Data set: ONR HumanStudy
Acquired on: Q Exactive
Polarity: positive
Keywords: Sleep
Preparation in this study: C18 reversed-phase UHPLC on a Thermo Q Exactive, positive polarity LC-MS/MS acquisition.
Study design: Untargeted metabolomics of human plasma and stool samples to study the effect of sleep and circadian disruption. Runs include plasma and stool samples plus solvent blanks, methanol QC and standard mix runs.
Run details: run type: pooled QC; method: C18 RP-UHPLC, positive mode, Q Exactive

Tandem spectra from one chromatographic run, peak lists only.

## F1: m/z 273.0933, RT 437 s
strong (>30%): 273.093
weak (<5%): 87.045 130.095 150.104

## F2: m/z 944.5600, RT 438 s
strong (>30%): 86.096 146.982
medium (5-30%): 625.530 749.515
weak (<5%): 67.055 69.071 81.071 91.929 93.104 109.102 121.103 159.197 184.076 195.101 268.849 370.899 418.288 641.832 721.386 732.371 808.591

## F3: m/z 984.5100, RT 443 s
strong (>30%): 86.096 146.982
medium (5-30%): 597.495 780.566
weak (<5%): 57.070 67.055 69.071 71.086 81.070 83.086 95.086 273.240 382.761 496.543 575.510 577.028 598.496 721.488 966.228

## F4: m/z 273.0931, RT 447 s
strong (>30%): 273.094
weak (<5%): 87.044 89.063 106.087 150.103 205.227

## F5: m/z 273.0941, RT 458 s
strong (>30%): 273.094
weak (<5%): 78.098 87.045 88.076 241.285

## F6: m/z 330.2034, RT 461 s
strong (>30%): 124.087 165.113 207.124
medium (5-30%): 83.060 125.092 148.089 166.097 166.119 208.127 230.143
weak (<5%): 59.061 107.061 125.072 149.073 167.103 184.074 189.116

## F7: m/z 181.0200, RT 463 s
strong (>30%): 113.964 116.972 131.974
medium (5-30%): 72.937 90.947 111.968 112.967 118.967 139.988 141.959 158.972 159.969
weak (<5%): 56.943 57.935 96.972 97.969 98.961 117.946 129.979 130.977 135.956 139.964 140.962 140.996 141.983 148.962 154.990 157.974

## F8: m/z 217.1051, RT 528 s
strong (>30%): 194.944 200.128
medium (5-30%): 172.953 176.974 193.948 194.986 195.943 212.954 217.105
weak (<5%): 73.029 90.948 128.952 146.963 154.943 155.071 158.082 176.935 177.970 190.965 198.115 199.999 201.134
